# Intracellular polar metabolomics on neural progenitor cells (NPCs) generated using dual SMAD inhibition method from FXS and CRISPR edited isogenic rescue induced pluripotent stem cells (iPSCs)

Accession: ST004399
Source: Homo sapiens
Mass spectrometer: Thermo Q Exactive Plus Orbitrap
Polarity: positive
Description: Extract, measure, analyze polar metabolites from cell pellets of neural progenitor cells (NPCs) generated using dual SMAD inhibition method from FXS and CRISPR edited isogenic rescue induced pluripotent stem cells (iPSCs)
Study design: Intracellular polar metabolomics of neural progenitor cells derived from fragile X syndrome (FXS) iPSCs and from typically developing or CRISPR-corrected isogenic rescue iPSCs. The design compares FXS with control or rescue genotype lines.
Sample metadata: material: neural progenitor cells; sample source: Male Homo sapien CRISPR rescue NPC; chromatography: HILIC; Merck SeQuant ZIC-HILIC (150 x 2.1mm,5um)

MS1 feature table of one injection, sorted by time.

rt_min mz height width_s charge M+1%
3.31 170.092 1.2e5 17 - -
3.31 71.061 5.5e4 10 - -
3.33 178.115 2.8e5 37 - -
3.33 223.118 1.1e5 114 - -
3.33 160.076 1.1e5 80 - -
3.33 170.117 9.6e4 50 - -
3.33 270.154 8.0e4 57 - -
3.33 196.126 7.4e4 39 - -
3.33 178.147 6.9e4 20 - -
3.33 203.139 6.3e4 14 - -
3.33 212.139 5.9e4 9 - -
3.33 259.115 5.6e4 20 - -
3.33 178.046 4.9e4 14 - -
3.36 284.170 2.5e5 72 - -
3.36 383.217 8.7e4 181 - -
3.36 184.097 6.9e4 30 - -
3.36 284.331 5.6e4 19 - -
3.38 119.049 3.2e5 53 - -
3.38 335.130 1.1e5 49 - -
3.38 177.139 9.4e4 75 - -
3.38 92.058 7.8e4 39 - -
3.38 223.107 7.2e4 148 - -
3.38 278.108 6.8e4 17 - -
3.38 498.239 6.0e4 20 - -
3.38 128.090 6.0e4 37 - -
3.38 136.076 6.0e4 23 - -
3.38 204.138 5.9e4 13 - -
3.38 135.092 5.3e4 7 - -
3.40 130.086 3.5e5 60 - -
3.40 176.037 9.3e4 19 - -
3.43 178.129 2.0e5 50 - -
3.43 170.096 8.5e4 45 - -
3.43 178.108 7.9e4 37 - -
3.43 270.109 6.6e4 13 - -
3.43 206.067 6.4e4 9 - -
3.45 188.092 1.5e5 37 - -
3.45 196.133 1.3e5 59 - -
3.45 140.070 1.0e5 12 - -
3.45 279.102 7.1e4 17 - -
3.45 178.138 5.5e4 22 - -
3.45 205.133 5.0e4 13 - -
3.48 178.115 2.9e5 47 - -
3.48 178.133 2.1e5 83 - -
3.48 253.128 1.9e5 60 - -
3.48 251.139 1.4e5 27 - -
3.48 550.628 8.0e4 76 - -
3.48 108.081 7.7e4 33 - -
3.50 257.113 6.4e4 66 - -
3.50 136.067 6.1e4 43 - -
3.50 142.123 5.4e4 26 - -
3.52 247.173 2.6e5 26 - -
3.52 140.070 8.7e4 10 - -
3.52 115.050 7.7e4 55 - -
3.52 129.139 5.1e4 7 - -
3.55 263.081 9.1e4 138 - -
3.55 119.086 9.0e4 122 - -
3.57 249.144 7.6e4 174 - -
3.57 694.421 7.5e4 13 - -
3.57 672.909 5.4e4 10 - -
3.57 106.065 5.3e4 7 - -
3.60 139.050 4.2e5 30 - -
3.60 400.244 7.7e4 40 - -
3.60 164.056 5.7e4 14 - -
3.60 259.190 4.7e4 12 - -
3.62 179.119 1.4e5 10 - -
3.62 126.091 7.3e4 75 - -
3.62 175.108 6.6e4 22 - -
3.62 96.064 6.5e4 39 - -
3.62 236.072 4.3e4 7 - -
3.64 170.073 9.9e4 10 - -
3.64 174.112 6.8e4 62 - -
3.64 154.050 5.5e4 9 - -
3.64 97.040 4.8e4 12 - -
3.67 236.035 1.7e5 165 - -
3.67 154.053 1.3e5 35 - -
3.67 170.088 1.0e5 13 - -
3.67 114.128 9.1e4 141 - -
3.67 182.048 8.5e4 16 - -
3.67 119.061 6.9e4 46 - -
3.67 221.092 5.3e4 11 - -
3.67 206.129 5.0e4 20 - -
3.67 176.082 5.0e4 6 - -
3.69 195.076 6.5e4 27 - -
3.69 138.091 5.3e4 17 - -
3.72 138.055 1.5e5 185 - -
3.72 275.110 1.1e5 69 - -
3.72 118.082 1.0e5 88 - -
3.72 118.083 8.1e4 27 - -
3.72 139.098 7.6e4 10 - -
3.72 171.078 6.5e4 7 - -
3.72 71.061 5.9e4 13 - -
3.72 332.331 5.6e4 43 - -
3.72 103.087 5.5e4 11 - -
3.72 244.154 5.2e4 14 - -
3.72 130.050 4.9e4 14 - -
3.74 106.065 6.0e4 14 - -
3.74 140.107 5.6e4 26 - -
3.74 136.057 5.3e4 14 - -
3.74 227.139 4.6e4 10 - -
3.74 212.085 4.2e4 13 - -
